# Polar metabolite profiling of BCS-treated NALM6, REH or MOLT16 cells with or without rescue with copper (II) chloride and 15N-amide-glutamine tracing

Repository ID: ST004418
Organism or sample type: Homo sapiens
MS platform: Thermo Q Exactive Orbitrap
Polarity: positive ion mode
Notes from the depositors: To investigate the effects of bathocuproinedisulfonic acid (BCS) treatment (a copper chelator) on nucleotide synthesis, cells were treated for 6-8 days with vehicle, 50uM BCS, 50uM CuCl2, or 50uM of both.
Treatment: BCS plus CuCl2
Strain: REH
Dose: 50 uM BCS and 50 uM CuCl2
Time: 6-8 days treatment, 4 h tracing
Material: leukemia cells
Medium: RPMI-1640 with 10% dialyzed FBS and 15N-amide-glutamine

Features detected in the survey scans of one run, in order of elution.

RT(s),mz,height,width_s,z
453,130.098,5.0e5,6,-
453,165.114,4.3e5,18,-
453,142.098,4.2e5,9,-
453,156.074,4.1e5,15,-
453,206.103,4.1e5,25,-
453,227.055,4.1e5,25,-
453,139.098,4.0e5,18,-
453,98.048,4.0e5,16,-
453,87.055,3.7e5,6,-
453,128.082,3.7e5,16,-
453,115.087,3.4e5,7,-
453,181.109,3.3e5,49,-
453,101.035,3.0e5,7,-
453,99.092,3.0e5,9,-
453,167.129,2.8e5,6,-
453,95.060,2.6e5,35,-
453,119.049,2.5e5,15,-
453,144.077,2.3e5,15,-
453,147.044,2.2e5,18,-
453,82.053,2.2e5,24,-
453,149.095,2.0e5,18,-
453,194.140,2.0e5,7,-
453,173.082,1.9e5,18,-
453,109.076,1.7e5,7,-
453,155.129,1.6e5,7,-
453,144.113,1.3e5,16,-
453,169.145,1.1e5,10,-
453,173.045,1.1e5,15,-
453,100.087,1.1e5,9,-
453,381.044,1.0e5,10,-
453,167.034,8.3e4,22,-
453,113.023,7.5e4,19,-
454,115.039,7.2e5,16,-
454,161.082,3.3e5,56,-
454,444.149,3.2e5,19,-
454,75.055,2.8e5,15,-
454,89.071,2.7e5,7,-
454,113.035,2.1e5,10,-
454,84.056,2.0e5,47,-
454,116.082,1.4e5,10,-
454,109.063,9.2e4,56,-
454,149.045,8.2e4,9,-
456,74.097,8.9e5,13,-
456,187.072,8.2e5,27,-
456,321.128,7.4e5,7,-
456,308.133,6.2e5,22,-
456,454.176,5.6e5,15,-
456,104.071,4.2e5,15,-
456,367.048,2.2e5,25,-
456,150.076,1.9e5,16,-
456,383.137,1.7e5,28,-
456,182.104,1.2e5,52,-
457,220.094,4.9e5,21,-
457,139.119,2.0e5,6,-
457,232.129,1.6e5,24,-
457,279.070,1.5e5,27,-
457,302.242,1.3e5,43,-
457,204.124,1.2e5,10,-
457,144.096,1.1e5,19,-
457,172.108,9.7e4,40,-
459,135.081,2.0e5,6,-
460,143.082,3.5e5,27,-
460,129.066,2.9e5,12,-
460,158.093,2.0e5,30,-
460,182.092,1.9e5,16,-
460,186.088,1.9e5,10,-
460,115.050,1.7e5,15,-
460,132.077,1.1e5,10,-
462,128.118,9.0e5,6,-
462,124.092,8.5e5,71,-
462,201.087,8.2e5,9,-
462,153.114,7.4e5,6,-
462,221.113,6.1e5,12,-
462,136.087,5.5e5,16,-
462,161.092,5.3e5,10,-
462,138.066,4.8e5,52,-
462,215.102,4.7e5,7,-
462,154.098,4.6e5,33,-
462,165.077,4.6e5,31,-
462,126.066,4.6e5,33,-
462,124.093,4.3e5,7,-
462,152.082,3.5e5,24,-
462,183.077,2.9e5,10,-
462,183.088,2.9e5,43,-
462,169.109,2.7e5,31,-
462,170.093,2.7e5,28,-
462,150.103,2.3e5,30,-
462,309.064,2.2e5,9,-
462,184.108,2.2e5,18,-
462,123.067,2.1e5,13,-
462,141.077,2.1e5,31,-
462,255.043,2.1e5,10,-
462,176.093,2.0e5,13,-
462,200.103,1.9e5,15,-
462,195.088,1.9e5,15,-
462,76.039,1.9e5,12,-
462,214.119,1.8e5,12,-
462,193.109,1.8e5,21,-
462,168.113,1.7e5,52,-
462,98.075,1.7e5,15,-
462,172.072,1.6e5,35,-
462,175.098,1.6e5,25,-
462,164.082,1.6e5,41,-
462,177.114,1.4e5,44,-
462,209.103,1.4e5,28,-
462,120.056,1.3e5,56,-
462,275.123,1.3e5,10,-
462,183.124,1.2e5,46,-
462,202.119,1.1e5,24,-
462,169.072,1.1e5,41,-
462,181.072,1.1e5,38,-
462,139.062,1.1e5,31,-
462,71.060,9.9e4,15,-
462,208.119,9.9e4,33,-
462,199.083,8.3e4,9,-
463,124.082,8.2e5,35,-
463,136.051,9.4e4,9,-
463,197.056,7.5e4,16,-
465,430.090,4.8e5,10,1
465,390.119,2.8e5,28,-
465,721.503,2.1e5,16,-
465,189.197,1.2e5,27,-
465,227.183,1.1e5,28,-
465,234.077,1.1e5,27,-
466,217.082,7.4e5,18,-
466,292.102,6.9e5,35,-
466,304.065,5.3e5,37,-
466,166.109,5.3e5,94,-
466,201.051,4.9e5,18,-
466,147.029,4.6e5,10,-
466,160.133,4.2e5,13,-
466,130.068,3.8e5,6,-
466,153.066,3.8e5,19,-
466,72.068,3.1e5,21,-
466,318.079,2.9e5,19,-
466,461.358,2.7e5,10,-
466,230.113,2.6e5,19,-
466,126.055,2.0e5,15,-
466,286.054,1.9e5,10,-
466,289.055,1.9e5,16,-
466,111.079,1.8e5,25,-
466,302.086,1.3e5,25,-
466,144.029,1.1e5,28,-
466,164.101,1.1e5,24,-
466,288.070,1.0e5,25,-
466,130.123,8.9e4,10,-
466,150.128,8.3e4,41,-
466,663.451,8.2e4,13,-
468,167.093,7.5e5,61,-
468,814.930,3.7e5,7,1
468,98.074,1.9e5,13,-
468,135.081,1.8e5,9,-
468,150.066,1.4e5,30,-
468,121.064,1.3e5,49,-
468,177.077,1.2e5,22,-
468,308.068,8.6e4,10,-
469,124.050,3.7e5,16,-
469,129.102,2.5e5,40,-
469,124.095,2.1e5,34,-
469,123.085,1.8e5,16,-
469,156.113,1.5e5,41,-
471,145.100,5.0e5,10,-
471,279.090,1.3e5,22,-
471,256.263,9.5e4,10,-
471,430.000,7.3e4,21,-
472,89.035,3.2e5,19,-
472,113.108,2.2e5,43,-
472,90.091,9.9e4,12,-
472,400.097,8.8e4,9,-
472,114.103,8.3e4,18,-
474,327.102,5.0e5,21,-
474,231.061,9.1e4,15,-
475,229.082,8.3e5,21,1
475,225.072,7.1e5,10,-
475,307.065,6.3e5,27,-
475,418.960,4.8e5,6,-
475,236.076,4.2e5,15,-
475,359.107,3.5e5,18,-
475,292.113,3.5e5,7,-
475,168.077,3.0e5,25,-
475,135.081,1.8e5,19,-
475,152.118,1.5e5,47,-
475,212.056,1.4e5,27,-
475,200.056,1.3e5,28,-
475,234.072,1.3e5,22,-
475,302.242,1.2e5,12,-
475,251.185,9.0e4,49,-
475,270.102,8.1e4,31,-
477,73.076,3.1e5,16,-
477,138.076,1.1e5,25,-
477,102.128,1.1e5,16,-
477,86.097,1.0e5,13,-
477,103.050,9.9e4,16,-
477,176.140,8.7e4,12,-
477,138.086,8.5e4,9,-
477,175.090,8.0e4,9,-
477,100.087,7.9e4,16,-
477,207.061,7.5e4,9,-
482,261.107,9.0e5,10,-
482,173.092,5.7e5,19,-
482,124.051,3.7e5,19,-
482,348.091,3.1e5,16,-
482,193.109,2.0e5,6,-
482,220.119,1.9e5,47,-
482,191.093,1.3e5,37,-
482,127.062,1.0e5,18,-
482,330.081,1.0e5,7,-
482,170.045,9.5e4,28,-
484,231.097,8.8e5,9,-
484,292.113,7.7e5,9,-
484,201.088,5.6e5,9,-
484,364.097,4.7e5,13,-
484,114.066,3.8e5,49,-
484,215.103,3.3e5,9,-
484,161.092,3.2e5,10,-
484,112.051,2.9e5,53,-
484,102.066,2.3e5,46,-
484,525.147,2.2e5,16,-
484,142.061,2.1e5,37,-
484,99.068,1.9e5,13,-
484,100.051,1.4e5,24,-
484,146.093,1.3e5,33,-
484,198.088,1.2e5,18,-
484,329.097,1.1e5,12,-
484,165.066,1.1e5,52,-
484,132.077,1.1e5,25,-
484,457.303,1.0e5,13,-
484,107.061,9.7e4,9,-
484,150.086,8.0e4,18,-
484,188.103,7.9e4,16,-
485,124.083,8.1e5,28,-
485,197.104,4.3e5,55,-
485,117.066,2.9e5,50,-
485,96.068,1.6e5,12,-
485,219.135,1.2e5,52,-
485,176.106,8.7e4,31,-
487,195.077,4.2e5,6,-
487,168.012,4.1e5,9,-
487,184.007,3.5e5,7,-
487,112.040,2.7e5,49,-
487,139.119,1.8e5,25,-
487,123.041,1.7e5,21,-
487,152.034,1.3e5,24,-
487,246.108,9.8e4,10,-
488,203.103,5.3e5,10,-
488,253.104,4.6e5,12,-
488,149.027,4.0e5,10,-
488,351.042,3.9e5,12,-
488,246.060,3.0e5,12,-
488,232.042,3.0e5,12,-
488,810.129,2.8e5,6,-
488,375.082,2.6e5,12,-
488,307.039,2.6e5,6,-
488,347.107,2.6e5,19,-
488,382.077,2.4e5,6,-
488,399.249,2.4e5,10,-
488,247.128,2.3e5,10,-
488,384.091,2.1e5,10,-
488,156.049,2.0e5,15,-
488,311.107,1.8e5,49,-
488,399.102,1.7e5,12,-
488,164.067,1.7e5,34,-
488,124.100,1.6e5,18,-
488,306.128,1.4e5,19,-
488,229.062,1.3e5,7,-
488,168.066,1.1e5,30,-
488,415.097,1.0e5,7,-
488,145.061,9.6e4,27,-
488,120.045,9.6e4,7,-
490,202.109,5.7e5,53,-
490,111.067,5.0e5,18,-
490,124.123,3.6e5,24,-
490,180.096,1.7e5,59,-
490,102.092,7.4e4,24,-
494,185.047,1.9e5,10,-
494,90.091,1.1e5,9,-
496,204.064,5.5e5,15,-
496,203.077,4.9e5,9,-
496,325.091,1.3e5,10,-
497,214.071,8.6e5,12,-
497,354.082,8.5e5,18,-
497,123.055,8.4e5,9,-
497,203.103,7.1e5,10,-
497,229.081,6.6e5,10,-
497,149.035,5.5e5,7,-
497,347.088,5.1e5,9,-
497,230.065,5.0e5,9,-
497,216.050,4.7e5,10,-
497,203.075,4.1e5,15,-
497,287.086,4.0e5,10,-
497,327.102,3.7e5,12,-
497,377.118,3.3e5,10,-
497,760.578,3.3e5,22,-
497,721.503,3.0e5,12,-
497,286.102,2.6e5,10,-
497,109.040,2.6e5,19,-
497,243.047,2.5e5,13,-
497,306.013,2.3e5,16,-
497,151.050,2.3e5,9,-
497,245.113,2.1e5,26,-
497,382.133,2.0e5,16,-
497,227.183,2.0e5,24,-
497,380.166,2.0e5,16,-
497,130.159,2.0e5,19,-
497,322.112,1.9e5,7,-
497,225.087,1.8e5,13,-
497,358.123,1.7e5,22,-
497,160.134,1.6e5,10,-
497,140.071,1.5e5,7,-
497,383.092,1.5e5,16,-
497,202.083,1.3e5,7,-
497,309.226,1.3e5,24,-
497,277.074,1.3e5,9,-
497,332.107,1.3e5,12,-
497,163.050,1.1e5,10,-
497,135.056,1.1e5,10,-
499,160.061,9.4e5,7,-
499,248.076,8.4e5,12,-
499,247.057,7.6e5,9,-
499,139.074,6.3e5,16,-
499,260.076,5.7e5,10,-
499,430.090,5.4e5,9,-
499,199.072,4.7e5,9,-
499,147.029,4.7e5,6,-
499,303.048,4.6e5,7,-
499,295.112,4.5e5,10,-
499,320.096,4.1e5,9,-
499,174.076,3.9e5,10,-
499,344.089,3.8e5,9,-
499,258.060,3.3e5,10,-
499,305.000,3.2e5,7,-
499,169.061,2.9e5,9,-
499,154.050,2.8e5,10,-
499,244.081,2.7e5,9,-
499,271.092,2.7e5,12,-
499,186.077,2.6e5,12,-
499,177.088,2.5e5,10,-
499,460.203,2.5e5,10,-
499,280.115,2.4e5,16,-
499,500.106,2.4e5,9,-
499,290.098,2.3e5,22,-
499,285.071,2.2e5,9,-
499,403.097,2.1e5,9,-
499,196.061,1.9e5,24,-
499,186.053,1.9e5,10,-
499,279.118,1.8e5,21,-
499,264.107,1.7e5,12,-
499,528.101,1.6e5,12,-
499,680.474,1.6e5,16,-
499,438.099,1.4e5,6,-
499,164.101,1.2e5,15,-
499,269.076,1.1e5,10,-
500,420.331,8.3e5,7,1
500,269.099,8.0e5,9,1
500,244.190,6.7e5,12,-
500,326.088,6.3e5,10,-
500,280.135,6.1e5,9,-
500,143.045,5.4e5,9,-
500,304.113,5.2e5,9,-
500,298.093,5.0e5,9,-
500,331.043,4.4e5,9,-
500,359.038,4.0e5,12,-
500,472.110,3.8e5,7,-
500,253.104,3.7e5,12,-
500,262.102,3.4e5,10,-
500,399.087,3.3e5,19,-
500,252.107,3.3e5,24,-
500,399.249,3.2e5,10,-
500,168.077,3.2e5,12,-
500,171.040,3.1e5,10,-
500,666.131,2.8e5,6,-
500,181.061,2.3e5,10,-
500,135.081,2.3e5,18,-
500,285.093,2.3e5,10,-
500,444.379,2.2e5,10,-
500,373.122,2.2e5,7,-
500,178.035,2.0e5,29,-
500,274.092,1.9e5,13,-
500,193.048,1.9e5,22,-
500,269.039,1.8e5,7,-
500,88.039,1.7e5,10,-
500,233.113,1.5e5,40,-
500,158.165,1.4e5,7,-
500,170.118,1.3e5,19,-
500,194.118,1.3e5,31,-
500,189.197,1.3e5,19,-
500,249.060,1.2e5,6,-
502,84.044,8.3e5,13,-
502,102.128,1.4e5,16,-
503,124.083,4.6e5,12,-
503,125.082,3.8e5,12,-
505,195.136,3.1e5,15,-
505,220.119,1.1e5,10,-
505,91.050,9.9e4,10,-
506,81.045,9.1e5,7,-
507,128.071,1.2e5,22,-
507,115.050,1.1e5,22,-
509,277.102,8.8e5,12,-
509,248.076,8.8e5,12,-
509,122.097,8.8e5,12,-
